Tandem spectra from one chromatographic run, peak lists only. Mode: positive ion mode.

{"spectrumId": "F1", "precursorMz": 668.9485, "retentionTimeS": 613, "mz": [102.0662, 133.0857, 144.0764, 166.0903, 177.1128, 188.1022, 199.1278, 210.1210, 221.1382, 311.2941, 312.2971, 313.3040, 333.1853, 377.2134, 421.2387, 513.3340], "intensity": [2, 6, 9, 4, 6, 4, 2, 2, 2, 100, 20, 2, 2, 5, 2, 2]}

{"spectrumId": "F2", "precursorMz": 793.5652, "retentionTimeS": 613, "mz": [184.0733, 793.5633], "intensity": [4, 100]}

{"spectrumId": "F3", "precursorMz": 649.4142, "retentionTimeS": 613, "mz": [133.0872, 144.0765, 166.0887, 177.1123, 188.1015, 221.1374, 254.1453, 311.2953, 312.2982, 313.3007, 333.1902, 377.2145, 378.2115, 421.2385, 507.2743, 647.4674, 649.4120], "intensity": [2, 3, 2, 2, 1, 1, 1, 36, 10, 3, 1, 2, 1, 1, 1, 2, 100]}

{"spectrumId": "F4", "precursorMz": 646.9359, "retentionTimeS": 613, "mz": [109.1035, 133.0865, 144.0759, 166.0912, 177.1141, 188.1008, 210.1186, 221.1390, 311.2954, 312.2976, 313.2968, 333.1845, 375.1913, 377.2161, 421.2430, 507.2824, 613.3347], "intensity": [2, 7, 6, 5, 7, 2, 2, 2, 100, 34, 3, 2, 2, 4, 3, 2, 2]}

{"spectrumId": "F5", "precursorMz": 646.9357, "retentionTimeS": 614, "mz": [133.0868, 144.0762, 166.0894, 177.1127, 188.1034, 210.1189, 221.1403, 232.1263, 265.1667, 311.2948, 312.2965, 313.3000, 331.1740, 333.1900, 377.2156, 421.2412, 529.3385], "intensity": [10, 6, 3, 7, 3, 2, 2, 2, 2, 100, 26, 4, 2, 2, 4, 3, 2]}

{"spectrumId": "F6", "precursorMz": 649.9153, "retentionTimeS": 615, "mz": [133.0876, 144.0781, 166.0920, 177.1124, 188.1010, 311.2947, 312.2976, 313.2982, 333.1850, 377.2168, 421.2305, 422.2385, 649.9138], "intensity": [5, 5, 3, 7, 3, 57, 13, 6, 3, 5, 3, 2, 100]}

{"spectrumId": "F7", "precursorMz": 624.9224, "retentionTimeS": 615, "mz": [109.0990, 133.0869, 144.0770, 166.0893, 177.1125, 188.1029, 311.2947, 312.2993, 313.3003, 333.1901, 377.2130, 421.2469, 463.2486], "intensity": [3, 7, 4, 4, 4, 2, 100, 24, 3, 3, 3, 3, 2]}

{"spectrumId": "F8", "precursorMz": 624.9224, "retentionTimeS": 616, "mz": [103.0404, 133.0868, 144.0758, 166.0900, 177.1123, 311.2942, 312.2978, 313.2998, 377.2155, 419.2252, 421.2436, 443.3773, 471.2874], "intensity": [2, 5, 5, 5, 5, 100, 22, 6, 3, 2, 2, 2, 2]}

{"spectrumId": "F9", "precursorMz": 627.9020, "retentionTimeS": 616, "mz": [144.0762, 177.1125, 188.1007, 311.2943, 312.2978, 333.1871, 377.2112, 627.9012], "intensity": [4, 4, 2, 57, 18, 3, 3, 100]}

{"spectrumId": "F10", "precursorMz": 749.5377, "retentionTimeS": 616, "mz": [749.4022, 749.5374], "intensity": [4, 100]}

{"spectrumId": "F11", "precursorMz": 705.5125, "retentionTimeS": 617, "mz": [184.0746, 705.5110], "intensity": [1, 100]}

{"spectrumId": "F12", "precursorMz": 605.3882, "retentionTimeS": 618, "mz": [133.0849, 144.0770, 177.1135, 311.2947, 312.2985, 313.3066, 377.2115, 421.2422, 605.3874], "intensity": [2, 3, 2, 47, 11, 2, 3, 2, 100]}

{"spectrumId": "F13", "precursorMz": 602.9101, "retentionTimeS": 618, "mz": [133.0867, 134.0875, 144.0764, 155.1000, 166.0935, 177.1117, 188.1019, 221.1372, 311.2942, 312.2979, 333.1832, 377.2162, 421.2408], "intensity": [8, 3, 4, 3, 3, 4, 3, 3, 100, 20, 3, 3, 3]}

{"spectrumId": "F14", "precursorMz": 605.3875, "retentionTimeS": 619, "mz": [133.0860, 311.2935, 312.2982, 605.3857], "intensity": [4, 44, 15, 100]}

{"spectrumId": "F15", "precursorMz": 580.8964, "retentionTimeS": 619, "mz": [133.0843, 177.1145, 311.2937, 312.2979, 313.3012, 421.2455], "intensity": [5, 5, 100, 32, 4, 4]}

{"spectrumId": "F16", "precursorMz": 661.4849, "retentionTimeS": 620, "mz": [661.4846], "intensity": [100]}

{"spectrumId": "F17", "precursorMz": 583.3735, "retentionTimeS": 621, "mz": [311.2935, 312.2956, 377.2121, 583.3719], "intensity": [39, 9, 4, 100]}

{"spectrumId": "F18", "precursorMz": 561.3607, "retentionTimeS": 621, "mz": [311.2932, 312.2965, 313.2997, 561.3604], "intensity": [46, 16, 4, 100]}

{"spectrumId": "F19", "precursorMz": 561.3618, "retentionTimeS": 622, "mz": [311.2948, 312.2980, 559.5197, 561.3631], "intensity": [55, 12, 6, 100]}

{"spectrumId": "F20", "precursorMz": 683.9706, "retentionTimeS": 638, "mz": [133.0856, 144.0759, 166.0939, 177.1131, 188.1044, 311.2943, 377.2130, 680.4340, 681.4456], "intensity": [100, 78, 42, 46, 40, 34, 44, 50, 38]}

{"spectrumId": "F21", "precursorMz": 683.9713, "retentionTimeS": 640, "mz": [133.0861, 144.0770, 166.0887, 177.1156, 311.2963, 680.4382, 681.4464], "intensity": [96, 89, 78, 100, 71, 55, 60]}

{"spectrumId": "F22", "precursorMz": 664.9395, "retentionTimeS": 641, "mz": [166.0902, 188.1038, 377.2121, 499.2607, 664.9388], "intensity": [10, 5, 5, 7, 100]}

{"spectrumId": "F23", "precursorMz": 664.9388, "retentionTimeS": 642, "mz": [166.0897, 421.2445, 664.9377], "intensity": [6, 4, 100]}

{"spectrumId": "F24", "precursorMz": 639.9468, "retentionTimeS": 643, "mz": [133.0854, 144.0763, 166.0897, 177.1149, 221.1405, 232.1308, 377.2136], "intensity": [58, 100, 25, 90, 38, 27, 30]}

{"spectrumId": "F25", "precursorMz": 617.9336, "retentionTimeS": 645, "mz": [133.0874, 144.0769, 166.0898, 177.1134, 188.1040, 333.1918, 441.3581, 615.4420], "intensity": [19, 29, 22, 16, 11, 13, 20, 100]}

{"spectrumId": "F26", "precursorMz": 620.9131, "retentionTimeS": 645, "mz": [133.0833, 144.0756, 177.1133, 441.3535, 442.3571, 485.3811, 620.9133], "intensity": [8, 5, 7, 27, 9, 13, 100]}

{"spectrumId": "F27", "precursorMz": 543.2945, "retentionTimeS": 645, "mz": [142.9408, 423.3430, 463.3412, 543.2955], "intensity": [10, 5, 5, 100]}

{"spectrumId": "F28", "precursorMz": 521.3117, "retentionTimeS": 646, "mz": [311.2935, 312.3009, 441.3553, 442.3564, 443.3640], "intensity": [14, 5, 100, 29, 5]}

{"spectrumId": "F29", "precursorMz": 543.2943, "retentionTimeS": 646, "mz": [142.9385, 423.3454, 424.3513, 463.3326, 543.2932], "intensity": [7, 8, 3, 3, 100]}

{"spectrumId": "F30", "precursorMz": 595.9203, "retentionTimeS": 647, "mz": [133.0860, 144.0771, 166.0902, 177.1115, 221.1360, 333.1835], "intensity": [100, 82, 59, 97, 41, 44]}

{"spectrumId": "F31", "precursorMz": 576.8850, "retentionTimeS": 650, "mz": [144.0767, 177.1120, 576.8852], "intensity": [9, 8, 100]}

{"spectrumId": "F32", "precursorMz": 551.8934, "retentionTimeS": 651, "mz": [133.0851, 144.0775, 166.0898, 177.1126, 188.1028, 298.3457, 377.2123, 421.2440], "intensity": [100, 63, 34, 68, 29, 45, 55, 30]}

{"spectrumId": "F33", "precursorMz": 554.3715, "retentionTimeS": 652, "mz": [144.0754, 177.1136, 221.1358, 551.3911, 551.6323, 552.6412, 554.3707], "intensity": [7, 13, 6, 5, 30, 7, 100]}

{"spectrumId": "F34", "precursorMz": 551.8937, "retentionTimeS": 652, "mz": [133.0853, 144.0788, 166.0907, 177.1121, 221.1408, 298.3484], "intensity": [69, 89, 70, 100, 57, 85]}

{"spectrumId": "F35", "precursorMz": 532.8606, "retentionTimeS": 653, "mz": [177.1155, 421.2462, 525.2846, 532.8603], "intensity": [6, 8, 6, 100]}

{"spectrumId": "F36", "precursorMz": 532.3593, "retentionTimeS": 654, "mz": [133.0865, 144.0769, 177.1129, 333.1878, 377.2058, 421.2417, 525.2876, 530.4062, 532.3575], "intensity": [9, 5, 7, 4, 5, 4, 8, 5, 100]}

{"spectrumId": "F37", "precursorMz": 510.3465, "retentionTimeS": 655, "mz": [133.0861, 144.0769, 177.1119, 221.1395, 377.2089, 481.2589, 510.3459], "intensity": [5, 7, 6, 6, 7, 5, 100]}

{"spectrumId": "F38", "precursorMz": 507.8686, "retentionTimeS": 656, "mz": [133.0858, 144.0783, 177.1119, 377.2148, 481.2693], "intensity": [100, 47, 73, 48, 58]}

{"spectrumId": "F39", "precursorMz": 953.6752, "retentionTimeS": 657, "mz": [949.7238, 950.7152, 953.6733], "intensity": [4, 4, 100]}

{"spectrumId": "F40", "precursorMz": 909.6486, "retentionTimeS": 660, "mz": [133.0854, 909.6483], "intensity": [4, 100]}

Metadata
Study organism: Homo sapiens
Mass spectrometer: maXis
This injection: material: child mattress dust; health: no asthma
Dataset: Mattress Dust
Repository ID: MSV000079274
